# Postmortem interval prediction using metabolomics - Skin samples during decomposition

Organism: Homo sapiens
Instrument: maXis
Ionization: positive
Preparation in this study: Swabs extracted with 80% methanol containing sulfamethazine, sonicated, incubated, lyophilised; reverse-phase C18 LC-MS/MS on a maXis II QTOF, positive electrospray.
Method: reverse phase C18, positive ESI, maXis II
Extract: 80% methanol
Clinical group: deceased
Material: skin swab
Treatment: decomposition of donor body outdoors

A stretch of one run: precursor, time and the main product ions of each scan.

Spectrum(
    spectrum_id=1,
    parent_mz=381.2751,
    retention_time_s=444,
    msms=[(379.2863, 57), (379.2102, 43), (376.8884, 54), (346.3334, 49), (324.3218, 51), (317.3193, 60), (269.1957, 25), (265.2440, 48), (255.1902, 81), (251.1602, 66), (242.1960, 64), (165.0977, 84), (159.1210, 34), (153.1566, 100), (95.0846, 97)]
)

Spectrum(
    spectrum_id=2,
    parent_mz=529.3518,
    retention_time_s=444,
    msms=[(529.3529, 100), (527.3658, 38), (510.3980, 29), (510.3735, 23), (509.3918, 38), (463.2014, 20), (420.3023, 19), (397.2668, 32), (397.2412, 42), (355.2638, 20), (345.1980, 24), (328.2305, 19), (327.2338, 32), (327.2123, 31), (297.9437, 20), (271.1281, 22), (259.1431, 19), (237.2620, 18), (236.1593, 25), (235.0725, 20), (233.1828, 21), (233.0779, 19), (147.1245, 28), (127.0425, 29), (123.1182, 23), (119.0897, 24), (84.0965, 24), (81.0129, 24)]
)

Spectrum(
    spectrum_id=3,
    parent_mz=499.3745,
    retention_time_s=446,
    msms=[(499.3710, 100), (497.5888, 7), (497.3760, 32), (497.3432, 53), (497.3035, 23), (497.2570, 17), (497.2270, 18), (483.3583, 6), (481.3591, 8), (479.3479, 7), (467.3505, 7), (442.2079, 7), (441.1463, 8), (399.2896, 12), (381.2867, 8), (373.2742, 5), (370.2624, 6), (357.2353, 5), (347.2561, 9), (338.8722, 6), (327.2184, 6), (313.2194, 5), (283.1508, 5), (261.1097, 8), (251.1339, 11), (245.1450, 20), (216.9269, 5), (181.1197, 5)]
)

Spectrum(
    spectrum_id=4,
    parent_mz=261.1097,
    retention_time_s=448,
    msms=[(261.1097, 100), (203.0536, 5), (162.1366, 1)]
)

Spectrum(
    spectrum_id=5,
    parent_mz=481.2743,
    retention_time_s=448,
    msms=[(481.2707, 100), (479.3359, 8), (479.2538, 40), (479.1714, 3), (479.1150, 4), (478.3201, 4), (461.4064, 4), (455.3335, 4), (446.3531, 4), (445.3715, 3), (445.3297, 6), (435.3751, 4), (423.3696, 4), (423.1964, 3), (401.3310, 3), (351.1830, 4), (333.2182, 3), (331.2513, 5), (293.2227, 4), (291.1868, 5), (274.1765, 4), (262.1916, 4), (219.2013, 3), (207.1010, 3), (177.1309, 5), (177.1122, 5), (173.1193, 4), (150.1431, 3)]
)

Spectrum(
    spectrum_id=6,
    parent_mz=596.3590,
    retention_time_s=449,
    msms=[(594.3203, 6), (581.3475, 12), (580.3305, 20), (579.3245, 100), (579.1902, 6), (545.2637, 7), (524.2833, 7), (523.1357, 5), (506.2447, 7), (505.2585, 23), (449.1942, 23), (375.1037, 5), (365.1151, 6), (349.1759, 6), (319.0553, 15), (281.0024, 7), (280.9677, 6), (276.0629, 6), (264.0022, 10), (262.9904, 68), (244.9792, 13), (237.0563, 9), (235.0011, 19), (230.9716, 5), (216.9919, 12), (207.1369, 6), (180.9914, 53), (177.0142, 7)]
)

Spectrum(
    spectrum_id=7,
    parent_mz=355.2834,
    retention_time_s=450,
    msms=[(355.2792, 100), (353.2756, 27), (337.2716, 9), (335.2823, 16), (332.3204, 10), (332.1628, 9), (331.3023, 40), (222.0260, 12), (197.0191, 9), (195.1839, 15), (141.1101, 9), (113.0820, 3), (109.0945, 14)]
)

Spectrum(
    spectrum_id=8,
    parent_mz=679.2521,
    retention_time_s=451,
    msms=[(677.5013, 4), (677.4675, 3), (677.2352, 3), (676.4802, 6), (676.4189, 2), (621.4316, 2), (540.3574, 3), (516.4371, 3), (471.2349, 3), (403.3421, 3), (394.2356, 2), (368.1478, 3), (367.1321, 3), (366.1418, 18), (366.0734, 2), (365.1397, 100), (365.0881, 7), (365.0393, 6), (364.9883, 3), (348.1400, 3), (339.1006, 3), (338.1103, 8), (337.1070, 42), (275.2432, 2), (243.0977, 4), (225.1247, 2), (89.0664, 3), (89.0552, 3)]
)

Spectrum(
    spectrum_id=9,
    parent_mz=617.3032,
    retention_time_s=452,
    msms=[(617.3060, 100), (615.4169, 7), (614.4199, 4), (563.2549, 2), (561.2415, 8), (543.2162, 7), (487.1718, 5), (417.3299, 2), (405.2314, 2), (389.1588, 6), (365.1235, 2), (349.1863, 3), (333.1112, 4), (331.0825, 4), (315.0969, 26), (307.1581, 2), (303.2027, 3), (275.0264, 4), (269.1364, 7), (259.0405, 4), (251.1692, 2), (234.1018, 2), (225.1132, 2), (189.1652, 2), (179.0709, 2), (177.0247, 4), (133.0697, 2), (123.0393, 2)]
)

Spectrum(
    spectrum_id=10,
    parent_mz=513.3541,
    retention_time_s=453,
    msms=[(513.3484, 100), (511.3448, 35), (510.3848, 8), (497.3374, 8), (472.9657, 10), (443.2518, 8), (407.8110, 8), (398.2534, 8), (371.2554, 11), (370.1886, 7), (361.2375, 11), (353.2458, 11), (347.1913, 11), (343.2203, 7), (298.1940, 7), (287.2063, 8), (275.1062, 7), (261.1525, 9), (261.1226, 11), (230.1645, 9), (212.1533, 10), (208.1337, 8), (205.1452, 7), (193.0964, 8), (183.1759, 9), (174.0969, 9), (171.0607, 11), (155.0941, 10)]
)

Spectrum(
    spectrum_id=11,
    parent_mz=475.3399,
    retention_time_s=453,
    msms=[(475.3400, 100), (473.3274, 23), (472.3200, 27), (441.4045, 20), (441.3677, 18), (439.3473, 23), (423.3199, 19), (413.3326, 28), (305.2542, 23), (305.2286, 21), (301.2199, 17), (290.2032, 19), (246.1537, 20), (245.1971, 16), (229.1970, 17), (213.1621, 25), (211.1485, 21), (201.1713, 20), (173.1380, 21), (165.1385, 17), (164.1175, 17), (163.1471, 21), (159.0926, 16), (139.1074, 20), (127.1042, 31), (123.0621, 19), (109.1072, 24), (95.0903, 23)]
)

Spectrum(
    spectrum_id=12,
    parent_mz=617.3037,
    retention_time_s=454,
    msms=[(617.3070, 100), (615.4535, 5), (602.2636, 3), (561.2486, 5), (543.2284, 6), (515.2409, 8), (515.1349, 3), (487.1585, 3), (481.3569, 3), (467.2000, 3), (431.1225, 5), (390.1536, 3), (389.1792, 7), (387.1122, 3), (337.1067, 5), (331.0850, 12), (328.2279, 3), (315.1006, 16), (275.0333, 7), (274.9549, 3), (270.1181, 3), (269.1364, 10), (233.0761, 4), (195.0632, 4), (189.1650, 4), (179.0681, 8), (143.1087, 3), (117.0896, 3)]
)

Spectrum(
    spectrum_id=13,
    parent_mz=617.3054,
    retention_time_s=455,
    msms=[(617.3044, 100), (615.4141, 3), (615.3633, 2), (614.4658, 1), (562.2612, 3), (562.2090, 2), (561.2535, 3), (543.2181, 1), (515.2393, 2), (389.1687, 10), (389.1153, 2), (353.2237, 1), (351.1249, 2), (337.1028, 5), (334.1142, 2), (333.1158, 2), (331.0922, 5), (320.2289, 1), (317.0612, 2), (316.1059, 5), (315.1015, 9), (315.0450, 2), (302.1315, 2), (275.0281, 3), (269.1340, 14), (259.0383, 5), (179.0684, 3), (111.0861, 2)]
)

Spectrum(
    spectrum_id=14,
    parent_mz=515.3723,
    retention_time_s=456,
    msms=[(515.3738, 53), (513.3574, 57), (477.3248, 5), (452.3501, 7), (429.3161, 5), (397.2963, 7), (397.2740, 8), (382.2744, 11), (381.2726, 12), (371.2266, 5), (361.2386, 5), (353.2361, 8), (279.1439, 6), (276.2631, 6), (275.2566, 11), (259.2663, 7), (258.2500, 15), (257.2464, 79), (240.2407, 24), (239.2344, 100), (229.1232, 6), (207.1396, 6), (139.1340, 6), (137.1319, 7), (123.1163, 10), (109.0949, 9), (95.0879, 24), (83.0757, 5)]
)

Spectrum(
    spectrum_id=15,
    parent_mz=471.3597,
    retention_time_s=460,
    msms=[(471.3633, 100), (469.3344, 8), (469.2856, 5), (454.3327, 5), (453.3299, 11), (451.3550, 6), (451.3166, 4), (411.3050, 5), (405.3712, 5), (395.3445, 4), (357.2296, 4), (331.1900, 6), (329.2497, 5), (324.2777, 5), (313.2300, 4), (266.1928, 5), (261.1089, 9), (247.1641, 4), (247.1210, 6), (217.1919, 4), (215.1883, 4), (211.2276, 4), (203.1748, 4), (201.1324, 4), (187.1364, 4), (164.0938, 4), (125.0973, 4), (110.1110, 4)]
)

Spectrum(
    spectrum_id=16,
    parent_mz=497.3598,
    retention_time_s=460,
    msms=[(497.3642, 100), (495.4122, 5), (495.3442, 31), (480.3394, 4), (465.3301, 8), (465.3044, 10), (461.3444, 5), (460.2654, 5), (439.2605, 4), (397.2710, 7), (397.2354, 6), (383.2593, 4), (375.2056, 4), (285.1870, 5), (261.1205, 5), (231.2104, 5), (229.1168, 7), (219.1470, 5), (218.1967, 4), (209.1077, 4), (189.1444, 6), (176.1237, 4), (159.1161, 7), (153.0939, 6), (151.0965, 4), (141.1659, 7), (111.1093, 6), (85.0631, 6)]
)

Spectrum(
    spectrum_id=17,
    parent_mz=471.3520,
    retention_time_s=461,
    msms=[(469.3208, 86), (469.2919, 92), (453.3124, 88), (453.2385, 45), (437.3469, 63), (426.3413, 43), (424.3344, 46), (411.3334, 43), (411.2880, 50), (341.1785, 50), (307.1906, 43), (296.2455, 52), (284.2189, 57), (271.0553, 50), (265.2550, 57), (259.0716, 45), (239.1356, 43), (233.0827, 57), (229.2026, 50), (213.1687, 47), (177.1592, 50), (173.1303, 43), (144.0492, 55), (137.1383, 100), (133.0657, 44), (118.0830, 47), (111.1215, 57), (91.0513, 51)]
)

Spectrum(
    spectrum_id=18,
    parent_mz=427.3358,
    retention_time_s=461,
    msms=[(427.3362, 100), (425.4095, 5), (425.3914, 6), (425.3362, 12), (411.3876, 4), (409.3512, 3), (409.3210, 4), (407.3468, 5), (400.0751, 4), (390.3622, 4), (343.2899, 3), (343.2292, 5), (329.9976, 4), (299.2333, 4), (294.2372, 3), (285.2468, 3), (269.2281, 4), (227.1750, 5), (196.1241, 3), (194.1998, 4), (187.1488, 5), (161.0502, 5), (159.1022, 4), (145.0883, 4), (105.0753, 6), (97.1037, 5), (95.0809, 4), (81.0719, 5)]
)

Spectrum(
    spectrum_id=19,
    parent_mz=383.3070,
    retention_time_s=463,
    msms=[(381.2944, 49), (381.2687, 38), (381.2401, 43), (381.1190, 23), (368.3979, 46), (365.3472, 67), (359.1752, 46), (342.1742, 46), (338.3814, 76), (338.3478, 32), (326.2820, 35), (303.3006, 46), (279.0224, 41), (273.0937, 65), (228.1545, 81), (217.1984, 51), (202.9940, 53), (190.9946, 36), (171.1268, 49), (163.1525, 35), (159.1145, 100), (146.0730, 46), (133.0899, 90), (132.0952, 51), (127.0762, 86), (125.1223, 69), (125.0566, 94), (98.9808, 45)]
)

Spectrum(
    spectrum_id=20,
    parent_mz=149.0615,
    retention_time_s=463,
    msms=[(149.0606, 100), (105.0357, 48), (98.0783, 4)]
)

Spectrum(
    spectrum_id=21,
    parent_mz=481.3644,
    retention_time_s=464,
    msms=[(481.3604, 100), (479.4188, 2), (479.3515, 5), (479.2625, 1), (479.2339, 1), (478.3610, 2), (464.3504, 2), (435.2588, 1), (407.3509, 1), (397.3268, 2), (397.3083, 2), (351.2219, 2), (342.2605, 1), (329.2615, 1), (307.1722, 2), (297.0504, 1), (259.1687, 2), (241.0792, 2), (228.1642, 2), (217.1549, 2), (217.0445, 1), (215.1898, 2), (215.1325, 2), (161.1353, 2), (159.1187, 2), (147.1050, 2), (116.0636, 2), (97.0668, 2)]
)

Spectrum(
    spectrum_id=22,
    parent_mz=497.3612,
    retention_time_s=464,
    msms=[(497.3544, 100), (495.3516, 19), (494.3297, 6), (480.3416, 6), (477.3719, 5), (466.3314, 5), (409.2983, 5), (371.2737, 4), (359.2247, 5), (327.2113, 5), (309.0284, 6), (277.2220, 5), (233.1116, 4), (233.0637, 5), (211.1014, 4), (209.1058, 6), (195.1138, 6), (193.1058, 5), (191.0507, 4), (184.9834, 6), (184.1076, 7), (183.1737, 5), (177.1165, 5), (172.0918, 6), (163.1144, 5), (161.1445, 5), (149.1370, 9), (123.0390, 8)]
)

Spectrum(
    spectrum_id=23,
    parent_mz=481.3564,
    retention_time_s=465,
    msms=[(481.3580, 100), (479.3371, 2), (479.2618, 1), (479.1472, 2), (441.3506, 2), (440.3359, 2), (439.3384, 1), (405.3325, 2), (393.2169, 2), (370.0743, 2), (367.1619, 2), (343.1889, 2), (280.2255, 1), (274.1839, 2), (265.1400, 1), (263.2426, 2), (223.0901, 2), (199.1476, 2), (198.9408, 1), (196.1109, 2), (191.1804, 2), (177.1639, 3), (174.0766, 2), (167.1476, 2), (164.1322, 2), (159.0919, 2), (145.1005, 2), (135.0738, 2)]
)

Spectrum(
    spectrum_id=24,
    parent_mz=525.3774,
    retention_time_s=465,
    msms=[(525.3780, 100), (523.3493, 6), (523.2739, 5), (523.2147, 4), (509.2139, 4), (467.3276, 4), (425.2217, 4), (407.2815, 4), (397.3054, 4), (389.2154, 4), (371.2627, 5), (365.1307, 3), (361.8099, 4), (343.2629, 5), (305.1773, 4), (288.1973, 4), (268.2068, 4), (268.1322, 4), (263.0480, 4), (258.1587, 4), (231.1487, 6), (219.1214, 4), (214.1442, 3), (203.1716, 4), (182.1148, 4), (163.0687, 6), (137.0950, 5), (127.0704, 4)]
)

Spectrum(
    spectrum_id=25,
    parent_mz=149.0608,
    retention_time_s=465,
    msms=[(149.0590, 100), (105.0258, 34)]
)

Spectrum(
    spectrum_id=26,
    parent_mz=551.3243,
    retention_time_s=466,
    msms=[(551.3178, 100), (549.3916, 8), (549.3510, 7), (549.3067, 7), (507.3268, 7), (495.2702, 7), (484.3728, 7), (475.3411, 11), (466.3972, 9), (450.2374, 8), (439.2038, 6), (421.1302, 7), (396.2218, 6), (381.2082, 9), (338.1108, 9), (337.1148, 21), (335.1524, 7), (313.1764, 7), (309.1754, 9), (296.1577, 9), (293.1972, 10), (275.1335, 10), (269.1447, 6), (221.1219, 7), (219.2079, 9), (182.0717, 9), (169.1245, 9), (151.0788, 8)]
)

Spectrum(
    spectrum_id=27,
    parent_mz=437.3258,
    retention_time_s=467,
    msms=[(437.3203, 100), (435.3126, 6), (435.2159, 5), (419.3581, 8), (393.3643, 7), (367.1519, 5), (361.1698, 7), (324.2542, 5), (312.2875, 12), (312.2541, 6), (311.2787, 33), (307.2945, 7), (299.1889, 7), (285.2174, 6), (269.1992, 8), (245.1524, 6), (217.1074, 6), (213.1719, 9), (213.1298, 7), (211.1393, 5), (197.1895, 6), (189.1731, 9), (180.9889, 9), (172.1179, 8), (137.0959, 5), (119.0902, 7), (109.1106, 7), (97.0635, 8)]
)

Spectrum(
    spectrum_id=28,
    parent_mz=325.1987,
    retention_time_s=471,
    msms=[(325.1967, 100), (323.3183, 5), (323.2108, 3), (321.1253, 4), (307.2390, 4), (307.1779, 4), (285.2577, 4), (283.2638, 5), (283.0871, 2), (248.2496, 5), (230.1994, 6), (217.1928, 4), (211.1387, 6), (207.1027, 7), (191.1762, 4), (169.0897, 4)]
)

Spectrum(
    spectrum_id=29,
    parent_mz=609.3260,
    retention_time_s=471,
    msms=[(609.3325, 100), (577.4147, 11), (567.3204, 8), (553.2383, 11), (538.2028, 8), (507.3007, 11), (497.1892, 8), (425.1846, 8), (421.3577, 9), (418.3912, 8), (412.3665, 8), (407.1736, 9), (365.1385, 8), (361.2982, 10), (361.2380, 12), (333.2579, 8), (293.2012, 8), (279.2209, 10), (277.2092, 12), (261.2296, 8), (251.1755, 14), (218.1217, 8), (203.1009, 13), (194.1604, 13), (164.0824, 8), (161.1223, 9), (102.0778, 11), (101.0576, 9)]
)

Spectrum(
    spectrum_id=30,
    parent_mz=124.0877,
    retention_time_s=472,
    msms=[(124.0858, 100), (119.0952, 5)]
)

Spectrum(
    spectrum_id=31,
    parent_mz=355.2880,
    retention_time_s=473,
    msms=[(353.2800, 71), (353.1955, 47), (353.0769, 54), (349.2896, 39), (337.2831, 41), (335.3113, 42), (331.3018, 85), (314.2871, 100), (313.3054, 47), (308.1309, 16), (299.2757, 52), (276.9701, 16), (247.2088, 40), (227.2061, 23), (209.1900, 32), (185.1580, 33), (156.9953, 50), (145.0930, 32), (111.1211, 66), (99.0589, 18), (81.0699, 59)]
)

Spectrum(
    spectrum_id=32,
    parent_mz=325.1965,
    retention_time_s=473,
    msms=[(325.1953, 100), (323.1228, 3), (313.3328, 4), (285.2251, 3), (270.1303, 4), (269.1304, 5), (266.2497, 2), (247.1317, 3), (165.1245, 4), (136.9865, 2), (97.1056, 2)]
)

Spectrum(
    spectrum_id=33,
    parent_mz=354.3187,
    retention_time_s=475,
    msms=[(354.3232, 96), (331.3065, 100), (331.2786, 36), (317.3318, 36), (313.2961, 32), (308.0941, 27), (279.1989, 11), (231.1204, 32), (217.0722, 38), (181.1582, 46), (158.9812, 30), (143.0647, 33), (139.1354, 28), (97.0981, 24)]
)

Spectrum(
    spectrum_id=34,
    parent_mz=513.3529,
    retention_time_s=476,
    msms=[(513.3516, 100), (511.3697, 41), (511.3144, 26), (493.2536, 14), (457.3548, 18), (456.2834, 18), (453.3372, 14), (429.2893, 23), (399.2572, 19), (396.3162, 19), (390.2421, 14), (381.2897, 28), (381.2682, 35), (381.2086, 18), (371.2459, 20), (347.2228, 19), (331.2209, 13), (313.1973, 19), (303.1942, 15), (299.1143, 14), (271.2522, 15), (271.1336, 14), (255.2080, 13), (245.2209, 19), (242.1508, 13), (213.1666, 15), (160.1126, 19), (98.1078, 21)]
)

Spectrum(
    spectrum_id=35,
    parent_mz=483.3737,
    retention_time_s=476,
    msms=[(483.3794, 100), (481.3595, 91), (481.2552, 8), (481.1655, 7), (481.0934, 10), (480.3699, 20), (480.1901, 9), (466.3833, 10), (465.3629, 11), (465.3068, 11), (463.3649, 11), (448.3560, 14), (446.3846, 5), (437.3986, 7), (428.3848, 6), (380.3859, 13), (340.2341, 14), (337.1009, 9), (283.2451, 12), (273.1754, 9), (271.2170, 10), (253.2489, 15), (240.1640, 6), (228.2300, 16), (218.1607, 6), (216.1725, 11), (199.1218, 11), (111.0055, 14)]
)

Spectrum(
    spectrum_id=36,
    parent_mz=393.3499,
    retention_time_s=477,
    msms=[(376.3320, 86), (375.2634, 45), (353.2862, 55), (323.2890, 55), (309.2637, 59), (299.2712, 46), (295.1940, 53), (283.2507, 65), (281.2413, 49), (268.1848, 51), (259.2186, 54), (253.2020, 55), (227.2331, 46), (219.1807, 61), (214.1720, 57), (204.1568, 52), (203.1847, 48), (187.0947, 62), (185.1208, 57), (171.1110, 52), (158.1033, 53), (157.1057, 100), (157.0905, 81), (157.0272, 92), (148.1259, 54), (123.1087, 97), (108.0802, 49), (96.0925, 90)]
)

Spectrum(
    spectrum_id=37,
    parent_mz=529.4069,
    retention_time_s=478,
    msms=[(529.4054, 100), (527.3374, 22), (509.3397, 12), (470.3282, 19), (468.3708, 13), (389.2590, 12), (341.2888, 15), (325.1199, 11), (297.1370, 12), (295.1483, 16), (283.1461, 11), (280.1991, 11), (275.1357, 11), (261.2314, 14), (256.1502, 11), (245.1575, 15), (241.1963, 11), (234.1897, 12), (229.1874, 16), (197.1222, 12), (190.1826, 14), (177.0450, 14), (164.9934, 12), (163.1324, 18), (161.1348, 12), (154.0753, 14), (149.1286, 19), (85.0636, 14)]
)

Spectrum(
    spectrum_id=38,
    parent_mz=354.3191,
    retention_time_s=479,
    msms=[(349.3107, 31), (332.2978, 100), (331.3020, 77), (331.2701, 37), (319.3260, 57), (313.2877, 28), (265.2239, 42), (251.2498, 84), (241.2143, 32), (222.0680, 86), (206.1936, 74), (147.1172, 54), (113.0728, 57), (97.0549, 27)]
)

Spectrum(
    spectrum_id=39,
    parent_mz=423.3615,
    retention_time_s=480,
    msms=[(423.3643, 100), (421.2948, 43), (407.3658, 41), (406.3494, 18), (405.3619, 21), (381.3560, 20), (368.3123, 18), (297.2125, 19), (282.1666, 18), (280.2376, 16), (259.2413, 18), (257.2207, 19), (241.2148, 18), (237.0488, 23), (215.1801, 24), (180.9918, 42), (167.1295, 20), (163.1500, 26), (159.0564, 18), (149.1296, 17), (149.0879, 20), (137.1398, 23), (133.0929, 17), (131.0822, 18), (125.0895, 24), (121.0869, 17), (109.0962, 21), (95.0530, 28)]
)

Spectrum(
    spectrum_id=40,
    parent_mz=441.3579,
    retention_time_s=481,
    msms=[(441.3579, 100), (439.3242, 9), (426.3461, 12), (425.3451, 14), (424.3622, 9), (423.3679, 12), (423.3263, 17), (423.2706, 7), (423.2384, 7), (403.3098, 9), (399.3558, 9), (314.3021, 6), (281.2346, 7), (235.1946, 9), (231.1866, 7), (217.1826, 7), (216.1831, 8), (213.1652, 7), (205.1671, 8), (203.1788, 12), (191.1840, 14), (190.1709, 7), (177.1255, 6), (159.1192, 8), (123.0414, 7), (119.0799, 6), (109.0841, 8), (94.0721, 7)]
)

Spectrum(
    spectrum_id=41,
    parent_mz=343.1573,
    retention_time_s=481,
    msms=[(341.2681, 16), (341.0475, 5), (323.2765, 8), (296.2833, 4), (296.1253, 3), (291.3485, 7), (289.1161, 5), (288.1264, 9), (189.1590, 9), (177.1262, 10), (165.0837, 9), (164.0793, 19), (163.0766, 100), (123.1168, 15), (111.1184, 7), (106.0460, 9), (99.0123, 8), (80.0342, 8)]
)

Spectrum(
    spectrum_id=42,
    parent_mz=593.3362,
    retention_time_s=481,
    msms=[(593.3311, 100), (591.4327, 4), (591.4062, 6), (590.3672, 4), (576.5131, 4), (559.4727, 5), (540.2960, 4), (538.2624, 5), (537.2672, 13), (469.2877, 4), (463.1772, 4), (435.1795, 5), (335.1414, 4), (295.2317, 4), (295.1905, 4), (291.1728, 4), (280.2226, 4), (261.2286, 6), (251.1262, 3), (246.2323, 4), (227.1457, 4), (226.9576, 4), (213.1472, 4), (181.1302, 4), (147.0706, 4), (123.1168, 3), (123.0757, 4), (97.1057, 4)]
)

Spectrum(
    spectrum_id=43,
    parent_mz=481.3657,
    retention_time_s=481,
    msms=[(481.3666, 100), (479.3449, 14), (478.3084, 6), (460.3774, 7), (445.3824, 13), (444.3421, 8), (443.3502, 5), (442.3458, 7), (442.3132, 5), (425.3822, 7), (408.2433, 8), (342.3002, 8), (329.2551, 9), (283.2535, 10), (278.2226, 11), (261.2264, 7), (249.2944, 6), (247.0723, 5), (239.2140, 6), (194.0871, 8), (193.1616, 10), (191.1443, 5), (187.1072, 5), (153.1287, 6), (147.0706, 8), (137.1100, 7), (110.1052, 11), (105.0712, 11)]
)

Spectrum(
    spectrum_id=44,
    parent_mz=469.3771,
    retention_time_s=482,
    msms=[(467.4025, 70), (467.3395, 58), (467.2951, 92), (451.3642, 100), (391.3316, 41), (339.2877, 50), (313.2719, 59), (299.2056, 46), (295.2069, 44), (247.1619, 41), (233.1622, 40), (233.0827, 41), (228.1895, 39), (219.1769, 44), (219.1292, 50), (217.1845, 73), (203.1752, 56), (201.1613, 43), (199.1171, 39), (191.1793, 64), (189.1270, 45), (177.1487, 40), (175.1514, 76), (161.1273, 43), (147.0789, 39), (135.1219, 47), (108.0910, 42), (95.0836, 76)]
)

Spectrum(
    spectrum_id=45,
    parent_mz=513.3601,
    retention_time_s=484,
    msms=[(513.3580, 100), (511.3827, 52), (511.3120, 24), (493.4287, 45), (453.3876, 26), (453.3514, 25), (452.3667, 26), (451.3571, 28), (415.2794, 40), (337.2929, 34), (263.1709, 24), (261.1832, 26), (235.1190, 41), (233.1200, 31), (217.2082, 23), (212.1313, 26), (212.0979, 28), (203.1822, 46), (200.1595, 24), (191.1878, 23), (191.1071, 24), (187.1518, 36), (185.1287, 24), (174.1392, 23), (166.1584, 25), (165.0861, 27), (110.1038, 28), (95.0862, 25)]
)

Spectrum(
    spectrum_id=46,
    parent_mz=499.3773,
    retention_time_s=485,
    msms=[(499.3759, 91), (497.3631, 19), (497.2994, 3), (497.2750, 4), (480.3527, 4), (461.2261, 4), (460.3293, 43), (459.3250, 100), (435.3408, 4), (430.2702, 4), (421.3191, 3), (381.2863, 3), (379.3409, 5), (371.2738, 3), (354.2308, 4), (337.1333, 4), (314.0851, 3), (310.1995, 4), (277.1857, 3), (263.1323, 4), (257.0052, 5), (249.1475, 7), (242.2280, 4), (199.1130, 4), (176.1099, 4), (167.1467, 4), (167.0612, 5), (99.1208, 3)]
)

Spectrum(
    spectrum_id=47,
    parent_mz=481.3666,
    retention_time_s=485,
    msms=[(481.3646, 100), (479.4336, 10), (479.3405, 29), (467.3491, 5), (463.4156, 6), (463.3405, 7), (450.7805, 7), (445.3844, 7), (437.3231, 6), (411.3080, 8), (406.9590, 6), (331.2033, 7), (321.1964, 6), (316.2740, 10), (313.1649, 5), (269.1479, 11), (267.2488, 6), (261.1898, 5), (259.2401, 12), (259.1806, 7), (203.1898, 7), (163.0969, 4), (145.1118, 10), (135.1067, 10), (119.0898, 9), (109.0991, 8), (107.0917, 9), (96.0913, 13)]
)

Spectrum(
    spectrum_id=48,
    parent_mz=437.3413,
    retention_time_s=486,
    msms=[(437.3406, 100), (435.3516, 6), (422.2746, 5), (421.3689, 4), (419.3313, 10), (413.2976, 4), (407.3000, 5), (395.3419, 3), (380.3008, 3), (307.1379, 5), (299.2412, 5), (297.2329, 4), (284.2099, 4), (279.2473, 4), (279.1620, 3), (263.1867, 5), (250.1624, 5), (235.1745, 4), (231.1987, 4), (214.1366, 4), (197.1544, 5), (193.1633, 5), (189.1690, 5), (179.1800, 5), (169.1063, 5), (163.1120, 4), (161.1287, 5), (153.1017, 6)]
)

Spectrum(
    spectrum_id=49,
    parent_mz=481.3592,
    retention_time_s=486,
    msms=[(481.3598, 100), (479.3677, 10), (479.3281, 44), (466.3658, 4), (464.3617, 5), (442.3436, 9), (423.3656, 7), (402.2789, 4), (382.2003, 7), (353.2851, 5), (339.3325, 5), (327.2518, 5), (313.2224, 4), (292.2746, 5), (274.1874, 5), (273.2203, 4), (255.2140, 4), (250.2464, 6), (227.1327, 6), (219.1369, 6), (203.1777, 4), (186.1373, 5), (175.1312, 4), (167.1706, 7), (161.0444, 5), (125.0982, 7), (123.0893, 4), (119.0818, 8)]
)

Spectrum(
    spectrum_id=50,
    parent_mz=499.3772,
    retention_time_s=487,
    msms=[(499.3782, 100), (497.3568, 42), (465.3374, 8), (460.3601, 11), (460.3295, 11), (459.3217, 28), (459.2229, 8), (453.3469, 6), (441.3833, 6), (436.2718, 5), (423.3794, 5), (383.3015, 5), (381.2846, 5), (359.2622, 6), (355.3067, 12), (329.2987, 5), (315.1603, 5), (293.1942, 6), (287.1938, 6), (286.2643, 5), (281.2511, 7), (256.9609, 7), (206.0957, 6), (167.1080, 8), (147.1157, 6), (123.1168, 8), (105.0613, 10), (95.0524, 6)]
)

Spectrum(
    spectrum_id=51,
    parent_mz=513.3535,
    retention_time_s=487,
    msms=[(511.3979, 100), (497.3969, 88), (473.4027, 76), (459.2682, 69), (437.3078, 61), (415.2751, 56), (404.8246, 63), (403.2684, 100), (373.2526, 96), (299.2300, 54), (297.2125, 56), (289.1787, 56), (284.2616, 65), (279.1658, 56), (245.2056, 55), (235.1339, 60), (233.1575, 68), (222.0589, 70), (217.0810, 65), (209.0860, 78), (207.0393, 99), (205.1709, 86), (203.1467, 57), (203.1119, 81), (187.1572, 61), (123.0461, 65), (121.1061, 96), (111.1188, 75)]
)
